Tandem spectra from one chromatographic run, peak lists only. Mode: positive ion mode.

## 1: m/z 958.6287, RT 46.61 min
# ProductMz	intensity
351.3329	51
585.5385	52
624.5995	84
642.5371	64
650.2913	71
651.6828	95
652.6538	240
653.5815	1000
654.5665	174
659.1224	76
660.6390	90
734.2396	54
885.0876	102
899.5459	67
900.8701	104
922.5929	174
940.6753	231
941.5209	57

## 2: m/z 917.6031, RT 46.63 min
# ProductMz	intensity
195.0105	723
219.0518	366
362.1411	209
470.3582	355
524.3813	321
564.2910	638
576.3198	134
629.7717	261
686.3813	221
732.6202	123
742.4098	285
743.3547	165
798.6537	210
799.4911	1000
859.6582	164
881.4214	224
898.8604	122
899.6829	440

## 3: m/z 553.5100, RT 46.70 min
# ProductMz	intensity
123.0398	54
124.0220	31
125.1090	19
137.0924	50
138.0629	24
139.0858	15
151.0942	25
152.0555	17
165.1425	17
221.1622	35
222.1508	44
239.1812	391
240.1699	390
241.1478	89
295.3012	14
508.5988	13
535.3671	22
553.5141	1000

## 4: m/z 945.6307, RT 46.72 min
# ProductMz	intensity
219.1250	287
223.0994	49
261.2000	148
279.1573	262
362.1176	304
552.3905	44
564.4073	121
579.4272	105
580.4315	38
624.4178	1000
725.5585	117
770.5598	71
783.6449	89
787.5200	48
799.5162	227
826.5607	57
845.6448	56
927.6050	100

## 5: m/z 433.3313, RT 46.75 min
# ProductMz	intensity
85.1001	317
99.0668	163
127.0616	569
141.0239	599
148.9301	214
208.9014	38
210.9254	34
275.0238	1000
289.0493	995
293.0671	280
307.1475	289
318.8870	39
320.8746	463
322.8613	297
370.1192	35
388.1930	61
415.2900	145
416.3428	43

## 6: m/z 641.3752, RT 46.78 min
# ProductMz	intensity
194.9482	1000
341.3533	171
371.1069	180
372.1226	234
432.1575	124
437.2818	90
456.4355	126
560.5578	107
577.7682	145
578.5476	237
581.2733	87
582.9539	93
585.4187	100
595.4666	132
596.5180	122
622.7339	107
623.5249	650
624.4099	180

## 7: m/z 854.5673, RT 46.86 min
# ProductMz	intensity
183.9654	1000
222.0528	22
324.3346	44
497.4182	21
568.4045	43
569.3485	41
609.5604	79
610.5349	339
669.5842	86
753.5035	21
767.6040	35
769.5825	46
794.6636	20
808.6169	24
809.6331	94
836.7507	104

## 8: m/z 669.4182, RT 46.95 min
# ProductMz	intensity
195.1482	198
431.2068	572
432.0823	1000
473.3717	187
474.2530	527
504.2339	392
522.1362	303
563.2039	181
564.1600	455
571.6134	374
605.6046	244
606.6133	247
611.4763	975
623.6788	180
624.5709	806
650.5474	170
651.5770	736
652.6044	205

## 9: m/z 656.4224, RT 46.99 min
# ProductMz	intensity
443.1770	55
499.2397	1000
555.3021	676
611.3643	154

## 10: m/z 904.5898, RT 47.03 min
# ProductMz	intensity
345.2346	55
577.7332	40
583.5946	47
584.6289	77
599.5442	211
603.6239	169
604.6862	118
605.6411	232
631.5509	41
644.6655	34
660.5607	48
793.6610	65
841.5317	52
846.5085	1000
859.5911	42
869.6960	58
886.7052	261
887.7815	164

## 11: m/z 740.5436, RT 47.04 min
# ProductMz	intensity
227.1288	24
364.3267	21
377.2393	83
467.3610	27
503.4761	22
568.3370	39
571.6245	26
599.5748	174
605.8720	21
621.4786	25
639.4673	138
647.3855	148
649.4904	38
677.5204	53
682.4567	104
695.4650	1000
722.5172	177
723.5087	42

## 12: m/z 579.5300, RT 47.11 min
# ProductMz	intensity
135.0637	21
137.1063	14
151.0589	16
239.1578	88
240.1512	87
241.2660	40
247.2675	26
248.2662	37
249.2411	22
265.1704	153
266.2068	219
267.1952	86
321.2474	25
322.2474	51
323.2878	29
504.4756	18
505.5232	43
579.5331	1000

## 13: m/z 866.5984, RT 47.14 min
# ProductMz	intensity
184.0352	127
257.9916	823
324.2072	105
350.3142	155
542.3595	140
565.1255	110
580.8497	185
593.5925	110
609.6364	948
622.5612	235
681.6803	1000
765.5017	421
803.1288	248
806.5353	194
808.5924	264
834.5156	120
848.1688	140
848.7916	781

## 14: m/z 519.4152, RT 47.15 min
# ProductMz	intensity
237.1596	65
264.2347	59
281.1255	98
380.2003	52
414.9920	89
431.3630	65
456.3460	95
459.4164	107
461.3768	134
473.5036	99
474.3513	595
475.2403	94
477.4280	89
483.4165	63
501.3427	1000
502.3238	193
503.2106	172
504.1057	45

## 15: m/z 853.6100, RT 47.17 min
# ProductMz	intensity
324.2954	125
350.2474	118
361.2452	57
387.2576	96
496.3036	26
522.3104	25
542.2539	177
568.2754	96
609.5221	1000
790.3749	22
808.5164	309
835.6810	64
853.6053	34

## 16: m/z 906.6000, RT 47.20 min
# ProductMz	intensity
341.0171	229
355.0894	395
429.1032	1000
429.8735	257
577.6276	139
591.5778	119
593.5463	119
601.6766	238
607.6769	124
619.6692	110
825.7686	182
843.7981	282
846.3907	168
847.8303	118
848.6128	556
870.6622	114
888.6243	707
889.5300	436

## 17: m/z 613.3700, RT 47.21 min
# ProductMz	intensity
443.1762	21
444.1801	104
445.1835	129
499.2399	57
500.2430	472
501.2463	1000
556.3046	45
557.3085	165

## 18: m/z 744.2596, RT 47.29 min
# ProductMz	intensity
184.0220	68
223.0800	26
281.0349	87
297.0271	61
340.9793	45
355.0677	234
371.0550	279
429.0917	1000
445.1053	347
519.1124	53
651.1666	67
667.0872	356
680.6154	27
681.2428	286
683.5096	31
684.6227	155
685.5686	29
726.6737	58

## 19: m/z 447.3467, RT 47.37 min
# ProductMz	intensity
99.1055	162
141.1009	777
148.9980	70
289.1587	1000
307.1787	336
431.1707	25

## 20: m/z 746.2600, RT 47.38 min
# ProductMz	intensity
355.1028	162
356.1343	103
357.0524	171
371.0193	192
372.1350	141
373.0940	165
429.0016	415
430.0305	464
431.0712	816
445.2540	144
446.1782	139
447.1856	329
575.5375	1000
653.2152	169
668.6359	168
669.2719	523
683.1945	529
728.2346	100

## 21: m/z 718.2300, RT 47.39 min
# ProductMz	intensity
183.9707	71
355.0596	109
356.1986	49
357.0432	90
371.1219	105
372.0986	74
373.0570	129
429.0932	252
430.0743	174
431.0660	479
445.1024	158
446.1283	109
447.0915	283
521.1985	53
653.1483	95
669.0095	1000
683.1942	510
700.7111	45

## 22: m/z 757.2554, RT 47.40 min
# ProductMz	intensity
183.9826	1000
184.9765	274
186.0146	104
490.3300	47
573.5865	86
574.4846	68
615.5776	54
617.1120	64
640.5653	53
669.6669	48
696.8496	132
697.6394	293
698.5179	428
701.5028	73
712.5643	86
721.6016	53
738.5651	107
739.6703	301

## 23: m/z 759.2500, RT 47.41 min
# ProductMz	intensity
184.0761	1000
185.0253	86
281.1196	220
282.1341	74
341.1050	36
342.0506	34
355.0733	40
356.2499	43
429.2000	63
430.1459	82
503.2507	123
504.1969	213
594.2703	67
654.1217	43
698.6312	37
699.6068	41
740.9955	71
741.8246	129

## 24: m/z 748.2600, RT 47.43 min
# ProductMz	intensity
184.0228	647
357.0692	170
359.1725	258
390.3856	435
430.1140	273
431.0849	934
432.1531	634
433.1850	826
447.1269	567
448.1465	207
449.1789	326
576.5699	350
577.6300	177
649.5027	192
670.0757	194
671.2324	1000
685.2643	617
730.6487	384

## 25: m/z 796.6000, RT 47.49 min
# ProductMz	intensity
552.5337	43
577.5635	165
578.5872	301
579.5330	1000
580.1522	40
625.5978	66

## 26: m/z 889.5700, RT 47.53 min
# ProductMz	intensity
341.3135	36
342.3270	42
343.3885	94
344.2474	38
584.4563	23
627.5262	212
628.6094	331
629.6251	1000
630.3972	38
704.7249	32
813.5861	50
828.9314	26
829.6202	35
830.8295	23
831.5536	61
844.7050	23
871.4943	219
872.5170	56

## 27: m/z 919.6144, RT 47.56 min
# ProductMz	intensity
203.1916	20
219.1201	95
470.2711	21
526.4280	23
564.2510	52
579.4355	98
624.4714	1000
625.2772	35
641.6150	29
659.6938	39
683.5430	30
743.6105	29
787.5923	43
799.6704	149
901.7739	111
919.6079	69

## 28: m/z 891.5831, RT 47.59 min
# ProductMz	intensity
219.1587	397
577.5922	179
578.5904	240
587.4683	157
604.6025	144
628.6641	179
630.6742	215
631.6025	297
635.4694	153
706.7469	264
782.7096	184
793.6300	213
799.6580	540
831.7617	174
855.6807	157
856.9534	155
872.9261	208
873.7642	1000

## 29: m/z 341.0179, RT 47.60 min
# ProductMz	intensity
81.0886	197
85.1086	65
95.0565	208
109.1142	272
123.1149	200
137.1373	136
150.9329	95
249.2223	92
263.2482	82
265.3013	112
267.2758	409
281.2870	164
285.3107	580
295.2270	113
322.2728	254
323.2843	308
324.9915	1000
326.0467	246

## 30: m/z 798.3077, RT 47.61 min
# ProductMz	intensity
183.9793	102
552.5822	48
553.6920	107
554.7303	51
577.6178	108
578.5952	442
579.5154	608
580.5571	1000
581.5676	400
603.5796	521
613.6796	192
625.4287	111
626.6104	172
627.6301	83
656.5969	48
657.6461	72
779.6638	78
780.6700	263

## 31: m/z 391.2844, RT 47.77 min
# ProductMz	intensity
71.0718	125
113.0790	348
148.9417	932
166.9424	209
261.0916	175
279.1121	1000
346.1325	23
373.3040	87

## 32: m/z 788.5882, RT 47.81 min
# ProductMz	intensity
184.0332	205
399.2589	67
575.5546	20
603.5045	1000
604.1209	34
616.5602	35
647.6217	140
730.6046	134
745.4996	21
770.6464	113
788.5886	43

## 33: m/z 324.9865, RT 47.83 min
# ProductMz	intensity
123.1380	86
151.0516	101
167.0748	71
181.0128	76
193.1183	80
237.1240	110
251.1325	81
265.1700	98
267.1717	117
268.2484	82
275.2947	79
279.1891	274
280.2212	88
284.1379	81
289.2459	172
306.2223	229
307.2464	1000
308.1836	88

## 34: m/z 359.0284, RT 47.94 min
# ProductMz	intensity
215.0128	81
231.1307	74
247.2437	132
249.1931	86
267.2585	78
271.0179	119
285.1474	164
296.2349	166
299.0882	133
301.2291	92
313.3149	271
314.1736	1000
315.1980	106
317.0483	330
327.0439	66
341.2437	700
342.1726	223
342.9989	70

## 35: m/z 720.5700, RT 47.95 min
# ProductMz	intensity
184.0009	1000
184.9969	181
702.5913	257

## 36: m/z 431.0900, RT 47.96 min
# ProductMz	intensity
98.9843	98
147.0658	42
149.0449	469
150.0438	75
151.0417	151
167.0555	88
225.0431	59
227.0392	41
325.9867	32
326.9843	110
341.0178	154
342.0188	169
343.0158	689
344.9948	43
359.0287	200
360.0293	251
361.0262	1000
431.0872	48

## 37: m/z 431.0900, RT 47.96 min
# ProductMz	intensity
341.0622	219
342.0526	336
343.0429	1000
361.0254	23

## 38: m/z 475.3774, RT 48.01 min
# ProductMz	intensity
99.0966	422
113.1257	271
141.0205	770
148.9822	108
155.0309	502
167.0018	108
169.0860	324
289.0587	1000
303.0583	759
307.2073	614
317.1368	535
321.2257	329
335.2231	376
339.3628	89
412.1787	81
415.1669	59
419.3296	194
457.3786	260

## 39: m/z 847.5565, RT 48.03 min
# ProductMz	intensity
184.0390	288
478.3712	111
562.4003	90
574.4559	115
601.6906	87
602.5735	154
603.6707	111
606.6621	87
662.5867	1000
675.6333	304
706.6976	117
717.5654	129
783.7434	124
784.7039	87
787.6534	130
789.5785	97
829.6534	728
830.6581	296

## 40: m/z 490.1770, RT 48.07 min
# ProductMz	intensity
109.1049	38
199.1612	43
307.2437	41
360.2796	38
390.4303	35
391.3315	70
401.9802	256
409.3334	41
427.3872	147
430.3500	66
431.3753	42
432.3020	71
445.2996	1000
446.2301	47
471.3309	142
472.3503	307
473.4592	107
481.7365	45

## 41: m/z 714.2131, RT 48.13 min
# ProductMz	intensity
267.0705	34
297.0590	22
355.0396	551
371.1125	1000
373.2707	36
531.5643	44
654.6128	28
655.4777	232
668.9797	35
695.4805	21
696.5200	57

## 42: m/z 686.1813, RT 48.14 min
# ProductMz	intensity
149.0445	172
163.0677	48
221.0857	85
223.0632	324
225.0427	382
266.9981	132
267.9850	68
281.0514	494
285.0094	1000
299.0617	526
324.9688	86
341.0180	75
355.0697	801
359.0293	195
360.0309	57
361.0240	99
407.6868	47
649.1656	52

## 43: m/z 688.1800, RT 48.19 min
# ProductMz	intensity
266.9445	27
269.0040	21
355.0385	372
356.0240	228
357.0173	474
371.0402	757
372.0415	444
373.0641	1000
374.1064	30
375.0193	49
547.4943	367
669.9195	38
671.0146	78

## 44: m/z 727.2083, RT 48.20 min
# ProductMz	intensity
184.0543	186
479.4802	35
543.5292	194
544.5282	59
607.5815	48
626.3490	44
627.7974	44
628.9534	92
629.6779	220
663.8832	51
664.5900	83
666.7623	53
667.4561	1000
668.4753	623
681.5331	112
682.4039	443
683.4874	58
709.5979	168

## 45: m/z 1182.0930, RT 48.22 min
# ProductMz	intensity
573.0394	206
601.0475	505
673.1086	203
701.0560	591
1094.7095	25
1164.1161	241
1165.0946	1000

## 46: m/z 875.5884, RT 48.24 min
# ProductMz	intensity
100.1122	1000
184.0732	188
217.1580	44
219.1745	286
219.7865	32
222.0133	184
223.0164	46
231.0446	33
246.9400	31
254.0033	33
307.1146	76
320.3123	31
363.1796	50
385.3932	34
426.9151	37
577.5164	363

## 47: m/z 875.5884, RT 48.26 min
# ProductMz	intensity
219.1534	149
362.2014	42
524.3400	41
564.3552	176
577.5602	1000
603.6746	52
604.5944	103
624.4791	955
686.3458	49
690.8051	104
742.5125	55
743.4877	100
783.5250	175
787.6497	50
799.6141	565
828.6116	81
830.4319	73
857.8024	71

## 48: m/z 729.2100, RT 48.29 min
# ProductMz	intensity
183.9936	1000
185.0124	151
399.2927	34
428.3390	35
490.1621	45
527.4662	33
541.4438	31
548.4164	55
564.0537	33
580.0172	42
629.6000	44
630.5607	48
668.5278	79
669.5045	252
670.5934	217
671.4745	80
710.6007	116
711.6356	295

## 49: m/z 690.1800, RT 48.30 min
# ProductMz	intensity
184.0627	569
269.0519	32
355.0794	184
356.0989	221
357.0929	425
358.1046	270
359.1288	322
371.1786	308
372.0961	294
373.1084	1000
374.1040	427
375.1104	620
375.9475	42
548.5641	33
549.5918	91
671.5892	104
672.5127	142
673.3626	78

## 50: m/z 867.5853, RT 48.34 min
# ProductMz	intensity
581.5324	92
604.6074	159
607.6488	770
609.4924	158
623.5482	170
627.4398	103
668.6711	182
681.6897	156
682.6089	1000
782.6337	358
804.0532	129
804.7251	153
808.8976	172
831.7305	127
832.9297	132
835.6633	115
849.1460	102
849.7924	344

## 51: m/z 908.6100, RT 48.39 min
# ProductMz	intensity
258.0905	101
282.9526	230
429.1689	47
430.0345	49
431.1101	59
575.5554	31
579.4675	29
603.5614	1000
627.5934	109
635.6124	32
649.4906	646
651.5806	258
667.6105	37
807.6617	118
850.6605	52
890.6615	108
891.6910	51
908.6010	91

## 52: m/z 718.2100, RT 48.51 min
# ProductMz	intensity
183.9696	1000
355.1372	62
357.0684	107
358.0224	76
359.0079	98
372.2159	57
373.1786	113
374.2869	101
375.1676	76
431.1530	57
556.5428	53
577.4382	57
669.1108	94
673.6073	60
683.0138	65
699.7722	66
700.5670	141
701.4412	57

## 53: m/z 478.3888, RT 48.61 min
# ProductMz	intensity
97.0647	346
99.0436	210
100.1122	810
115.0747	201
123.0815	230
149.0231	358
184.0729	1000
302.1582	210
347.1987	204
419.2477	207
419.8582	346

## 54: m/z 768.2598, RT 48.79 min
# ProductMz	intensity
183.9955	478
364.2539	40
551.6168	624
585.5346	63
627.0429	252
627.6796	1000
669.6378	109
670.6401	81
687.7009	55
705.5963	67
708.5477	881
709.5696	776
710.5184	54
725.4950	119
732.4996	64
749.5588	128
750.6539	309
751.4884	48

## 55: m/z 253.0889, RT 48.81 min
# ProductMz	intensity
109.1152	36
111.1104	37
123.1116	61
135.1418	44
137.1364	62
151.0969	39
168.9563	41
175.1317	39
193.0515	178
194.9982	747
195.8723	40
197.1547	82
207.2184	116
210.9136	977
217.0570	217
225.0049	61
235.1158	1000
236.0348	84

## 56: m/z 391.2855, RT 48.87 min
# ProductMz	intensity
113.0755	350
148.9837	1000
166.9537	224
233.0530	22
260.3071	43
261.1047	195
279.0836	968
373.3560	54

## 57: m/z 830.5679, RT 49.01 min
# ProductMz	intensity
183.9928	1000
221.9785	37
385.2224	141
418.2038	32
446.2570	247
544.3259	35
586.5306	47
645.6064	108
646.5317	83
647.5447	51
729.5748	54
743.4928	32
769.7361	54
770.5098	569
771.4849	363
785.6737	32
812.5837	240
830.5769	57

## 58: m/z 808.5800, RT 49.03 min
# ProductMz	intensity
184.0366	1000
185.0002	233
186.0239	66
609.6378	24
613.6223	39
623.5541	205
667.5460	23
749.6149	39
790.5806	73

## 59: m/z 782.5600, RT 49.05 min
# ProductMz	intensity
183.9919	1000
184.9668	225
185.9201	71
360.1397	26
565.5457	95
641.5573	76
722.4684	21
723.5684	141
764.2682	31
782.5525	58

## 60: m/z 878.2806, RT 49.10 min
# ProductMz	intensity
222.9724	34
266.9359	84
281.0027	242
296.9769	47
340.9592	134
355.0241	1000
371.0568	242
429.0462	253
445.0798	339
503.0918	230
519.1846	104
577.1069	162
593.1055	26
791.5671	68
815.0916	571
818.5603	25
819.6389	67
860.5693	74

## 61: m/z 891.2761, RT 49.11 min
# ProductMz	intensity
184.0552	228
586.4015	285
603.6691	378
607.3408	771
627.6344	220
634.5266	236
640.6759	242
705.6277	474
706.6605	483
745.5336	323
771.5155	290
790.6929	228
803.7213	379
804.5769	523
831.5798	835
859.5773	334
872.9125	866
873.8425	1000

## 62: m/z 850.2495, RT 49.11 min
# ProductMz	intensity
113.9406	25
120.9664	172
124.0373	73
130.0966	25
184.0733	342
191.9732	27
222.0139	1000
223.0178	125
224.0173	40
233.7967	29
294.8367	26
341.3529	25
425.8641	31
650.5204	66
651.5204	99

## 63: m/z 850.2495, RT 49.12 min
# ProductMz	intensity
221.9906	175
223.0071	39
266.9518	50
281.0051	99
341.0239	58
355.0914	491
371.1425	168
429.1160	132
445.0905	175
503.1399	188
519.1444	59
577.2037	96
650.5885	106
651.5399	34
748.5807	96
749.6388	33
815.1122	1000
832.7368	42

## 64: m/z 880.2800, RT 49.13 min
# ProductMz	intensity
281.0561	230
341.0856	174
355.0500	1000
356.0588	472
357.0623	623
371.0770	322
372.0937	127
373.1463	213
431.0617	212
445.2220	204
447.1373	274
503.2405	153
505.1072	251
521.1407	132
579.1578	178
793.6089	411
816.3915	160
817.2161	782

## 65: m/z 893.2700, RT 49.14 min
# ProductMz	intensity
385.2143	421
565.4836	311
577.6766	531
593.7531	437
605.7462	830
619.5780	555
637.5972	421
707.6951	1000
708.5691	879
752.6279	436
753.6506	400
805.4601	368
806.4969	451
833.6184	431
845.5890	429
874.8726	599
875.7701	924
876.5924	432

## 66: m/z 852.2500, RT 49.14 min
# ProductMz	intensity
123.8504	58
142.1006	56
179.1004	56
184.0733	1000
218.0182	78
281.0507	67
305.9804	217
339.9062	57
355.0671	117
356.0715	77
402.8348	67
442.1605	51
669.4865	202

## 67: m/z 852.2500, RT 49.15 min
# ProductMz	intensity
281.0213	71
355.0644	279
356.0561	134
357.0540	209
371.1222	86
372.1613	51
373.0776	66
429.1264	57
445.1714	72
446.1494	57
447.1169	84
503.0844	63
504.1195	47
505.1458	122
579.2147	72
793.5211	61
816.2668	160
817.1755	1000

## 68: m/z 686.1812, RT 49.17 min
# ProductMz	intensity
149.0448	35
184.0732	114
207.0318	24
223.0635	557
225.0428	179
266.9990	41
281.0514	419
285.0096	221
297.0827	53
299.0619	498
341.0178	92
355.0700	1000
359.0287	127
371.1010	36
429.0886	158

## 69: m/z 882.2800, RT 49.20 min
# ProductMz	intensity
283.1754	144
355.0878	418
356.0841	384
357.1733	804
358.1352	226
359.0717	240
371.1001	201
372.2185	169
373.1409	241
447.1379	261
448.1596	190
449.1560	156
505.1769	157
507.2277	174
581.2950	137
795.6770	169
818.3290	278
819.2441	1000

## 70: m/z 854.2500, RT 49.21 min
# ProductMz	intensity
283.0641	49
355.0613	143
356.0473	154
357.0218	250
358.0180	125
359.0803	75
373.0424	84
431.1467	82
445.2153	50
447.1044	94
448.1154	44
505.1557	78
506.2107	54
507.1691	53
581.0953	42
817.3944	62
818.3616	180
819.2118	1000

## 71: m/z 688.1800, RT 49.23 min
# ProductMz	intensity
184.0732	284
223.0634	898
224.0636	198
225.0574	332
281.0511	522
282.0514	197
283.0475	277
285.0098	298
287.0063	162
299.0615	623
300.0625	236
301.0591	424
355.0698	994
356.0704	521
357.0681	1000
359.0263	132
361.0269	142
431.0870	199

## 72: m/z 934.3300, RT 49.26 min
# ProductMz	intensity
269.0045	78
287.0619	158
287.9253	142
365.1890	75
629.4569	1000
633.4362	99
674.7325	216
760.2725	94
773.8434	71
809.8458	92
815.2344	102
816.5948	95
852.6379	84
878.5242	98
890.6168	88
896.5730	128
916.6667	279
917.3895	72

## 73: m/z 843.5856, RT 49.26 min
# ProductMz	intensity
112.0986	42
122.0985	51
184.0732	1000
185.0769	94
198.9738	105
199.1031	62
244.2034	50
305.9812	128
342.7982	55
375.8764	57
481.1328	45
573.2376	47
594.2438	52
613.1642	47

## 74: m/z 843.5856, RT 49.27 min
# ProductMz	intensity
184.0054	138
305.9893	123
454.3745	137
583.6143	795
598.4713	107
599.5947	224
603.1709	162
644.7578	102
658.6929	674
702.7828	94
742.6117	98
781.8021	160
783.5593	367
784.7128	159
798.7476	164
807.6069	395
825.6088	1000
826.7002	203

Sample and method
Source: Mus musculus
Mass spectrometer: LTQ Orbitrap Velos
Study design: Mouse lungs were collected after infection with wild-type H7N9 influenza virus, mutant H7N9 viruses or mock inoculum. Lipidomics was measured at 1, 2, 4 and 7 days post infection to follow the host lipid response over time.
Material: lung
Method: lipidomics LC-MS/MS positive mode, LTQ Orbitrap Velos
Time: 1 days
Dataset: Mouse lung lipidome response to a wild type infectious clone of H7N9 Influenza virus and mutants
